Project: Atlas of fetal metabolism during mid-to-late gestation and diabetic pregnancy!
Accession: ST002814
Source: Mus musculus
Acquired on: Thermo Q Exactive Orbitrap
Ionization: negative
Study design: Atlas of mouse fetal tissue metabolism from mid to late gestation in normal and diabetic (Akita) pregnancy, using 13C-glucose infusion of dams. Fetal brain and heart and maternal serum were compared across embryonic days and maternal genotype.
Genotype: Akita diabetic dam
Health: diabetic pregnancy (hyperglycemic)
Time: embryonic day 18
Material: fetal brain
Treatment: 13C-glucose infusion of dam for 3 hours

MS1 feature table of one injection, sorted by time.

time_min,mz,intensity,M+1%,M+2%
16.92,344.822,1.2e5,-,-
16.92,72.952,9.3e4,-,-
16.92,564.718,8.7e4,-,-
16.92,466.760,6.9e4,-,-
16.92,400.789,6.4e4,-,-
16.92,602.674,5.9e4,-,-
16.92,520.727,5.6e4,-,-
16.92,216.930,5.3e4,-,-
16.92,360.835,5.0e4,-,-
16.92,220.799,4.8e4,-,-
16.92,366.869,4.5e4,-,-
16.92,269.880,4.3e4,-,-
16.92,664.674,4.3e4,-,-
16.92,224.883,2.8e4,-,-
16.92,166.065,2.1e4,-,-
16.98,398.791,2.1e5,-,-
16.98,238.897,2.0e5,-,-
16.98,480.736,1.8e5,-,-
16.98,116.946,1.3e5,-,-
16.98,160.970,1.1e5,-,-
16.98,160.894,9.8e4,-,-
16.98,285.854,9.1e4,-,-
16.98,580.693,8.5e4,-,-
16.98,182.955,7.7e4,-,-
16.98,198.934,7.6e4,-,-
16.98,138.958,7.6e4,-,-
16.98,203.907,7.4e4,-,-
16.98,482.735,6.9e4,-,-
16.98,160.943,6.6e4,-,-
16.98,542.737,6.1e4,-,-
16.98,504.781,6.0e4,-,-
16.98,138.984,4.8e4,-,-
16.98,444.779,4.6e4,-,-
16.98,642.693,4.5e4,-,-
16.98,406.823,3.6e4,-,-
16.98,240.895,3.4e4,-,-
16.98,166.935,2.3e4,-,-
17.03,414.765,2.0e5,-,-
17.03,116.954,1.8e5,-,-
17.03,141.972,1.6e5,-,-
17.03,520.755,1.5e5,-,-
17.03,382.843,1.2e5,-,-
17.03,360.861,1.2e5,-,-
17.03,161.001,1.1e5,-,-
17.03,160.925,1.1e5,-,-
17.03,72.961,1.1e5,-,-
17.03,72.985,1.1e5,-,-
17.03,134.969,1.0e5,-,-
17.03,182.988,9.7e4,-,-
17.03,156.938,9.5e4,-,-
17.03,460.753,9.0e4,-,-
17.03,198.977,7.5e4,-,-
17.03,174.923,7.2e4,-,-
17.03,158.949,6.9e4,-,-
17.03,98.947,6.9e4,-,-
17.03,198.829,6.7e4,-,-
17.03,284.885,6.2e4,-,-
17.03,376.809,5.5e4,-,-
17.03,154.934,5.3e4,-,-
17.03,236.899,5.3e4,-,-
17.03,138.983,5.1e4,-,-
17.03,236.762,5.0e4,-,-
17.03,150.958,4.8e4,-,-
17.03,100.963,4.7e4,-,-
17.03,220.972,4.1e4,-,-
17.03,220.920,3.9e4,-,-
17.03,660.665,3.9e4,-,-
17.03,176.938,3.8e4,-,-
17.03,384.841,3.8e4,-,-
17.03,115.015,3.5e4,-,-
17.03,536.701,3.4e4,-,-
17.03,163.936,3.3e4,-,-
17.03,182.904,3.1e4,-,-
17.03,139.956,2.9e4,-,-
17.03,140.018,2.9e4,-,-
17.03,114.979,2.9e4,-,-
17.03,219.881,2.7e4,-,-
17.03,95.994,2.7e4,-,-
17.03,158.909,2.7e4,-,-
17.03,139.930,2.4e4,-,-
17.03,150.946,2.3e4,-,-
17.03,644.690,2.2e4,-,-
17.03,94.989,2.1e4,-,-
17.03,121.039,2.0e4,-,-
17.09,294.825,2.1e5,-,-
17.09,177.930,2.0e5,-,-
17.09,458.755,1.8e5,-,-
17.09,536.729,1.8e5,-,-
17.09,242.894,1.7e5,-,-
17.09,474.729,1.6e5,-,-
17.09,97.982,1.6e5,-,-
17.09,115.974,1.5e5,-,-
17.09,376.770,1.5e5,-,-
17.09,256.869,1.5e5,-,-
17.09,172.916,1.3e5,-,-
17.09,240.857,1.2e5,-,-
17.09,183.030,1.0e5,-,-
17.09,400.815,9.9e4,-,-
17.09,430.739,9.0e4,-,-
17.09,558.711,8.5e4,38,56
17.09,159.005,7.9e4,-,-
17.09,596.667,7.8e4,-,-
17.09,194.948,7.8e4,-,-
17.09,301.827,7.7e4,-,-
17.09,476.727,7.6e4,-,-
17.09,538.726,7.2e4,-,-
17.09,416.763,7.1e4,-,-
17.09,182.900,6.7e4,-,-
17.09,620.711,6.5e4,-,-
17.09,522.752,6.0e4,-,-
17.09,179.910,5.7e4,-,-
17.09,498.773,5.6e4,-,-
17.09,432.737,4.8e4,-,-
17.09,392.783,4.8e4,-,-
17.09,340.812,4.7e4,-,-
17.09,202.901,4.6e4,-,-
17.09,119.000,4.4e4,-,-
17.09,159.964,4.4e4,-,-
17.09,182.996,4.3e4,-,-
17.09,220.851,4.2e4,-,-
17.09,577.688,3.4e4,-,-
17.09,401.783,3.4e4,-,-
17.09,818.560,3.2e4,-,-
17.09,598.728,3.1e4,-,-
17.09,628.665,2.9e4,-,-
17.09,720.667,2.7e4,-,-
17.09,244.892,2.7e4,-,-
17.09,118.991,2.7e4,-,-
17.09,834.534,2.6e4,-,-
17.09,118.942,2.5e4,-,-
17.09,569.701,2.4e4,-,-
17.09,780.605,2.4e4,-,-
17.09,240.863,2.3e4,-,-
17.09,734.577,2.2e4,-,-
17.09,94.969,2.2e4,-,-
17.15,116.954,1.9e5,-,-
17.15,496.710,1.8e5,-,-
17.15,160.895,1.0e5,-,-
17.15,72.952,9.7e4,-,-
17.15,116.975,9.3e4,-,-
17.15,512.684,8.8e4,-,-
17.15,232.904,8.5e4,-,-
17.15,498.709,7.9e4,-,-
17.15,574.685,7.4e4,-,-
17.15,636.685,7.1e4,-,-
17.15,116.967,6.4e4,-,-
17.15,696.623,6.3e4,-,-
17.15,198.832,5.7e4,-,-
17.15,116.952,5.3e4,-,-
17.15,72.966,4.7e4,-,-
17.15,634.622,4.7e4,-,-
17.15,514.682,4.5e4,-,-
17.15,196.925,4.5e4,-,-
17.15,97.964,4.3e4,-,-
17.15,497.742,3.9e4,-,-
17.15,676.638,3.6e4,-,-
17.15,266.010,3.6e4,-,-
17.15,130.974,3.5e4,-,-
17.15,516.719,3.5e4,-,-
17.15,612.640,3.5e4,-,-
17.15,638.683,3.4e4,-,-
17.15,141.953,3.2e4,-,-
17.15,160.976,3.2e4,-,-
17.15,509.731,3.1e4,-,-
17.15,182.909,3.0e4,-,-
17.15,139.992,2.7e4,-,-
17.15,698.620,2.5e4,-,-
17.15,622.709,2.5e4,-,-
17.15,362.795,2.2e4,-,-
17.15,796.579,2.0e4,-,-
17.15,544.735,2.0e4,-,-
17.15,720.635,1.9e4,-,-
17.15,620.680,1.7e4,-,-
17.21,160.972,9.6e4,-,-
17.21,72.975,9.5e4,-,-
17.21,116.942,8.3e4,-,-
17.21,182.938,8.0e4,-,-
17.21,658.667,7.8e4,-,-
17.21,116.940,5.0e4,-,-
17.21,238.884,4.4e4,-,-
17.21,598.665,4.4e4,-,-
17.21,202.917,4.4e4,-,-
17.21,718.604,4.3e4,-,-
17.21,567.697,3.0e4,-,-
17.21,756.559,2.2e4,-,-
17.21,820.558,2.2e4,-,-
17.21,276.895,2.2e4,-,-
17.21,552.676,2.1e4,-,-
17.21,896.470,1.9e4,-,-
17.21,551.722,1.8e4,-,-
17.27,578.687,3.3e4,-,-
17.27,508.732,3.0e4,-,-
17.27,758.622,2.8e4,-,-
17.27,517.718,2.8e4,-,-
17.27,620.646,2.4e4,-,-
17.27,608.688,2.4e4,-,-
17.27,720.602,2.4e4,-,-
17.27,872.489,2.1e4,-,-
17.27,858.513,1.7e4,-,-
17.27,570.700,1.7e4,-,-
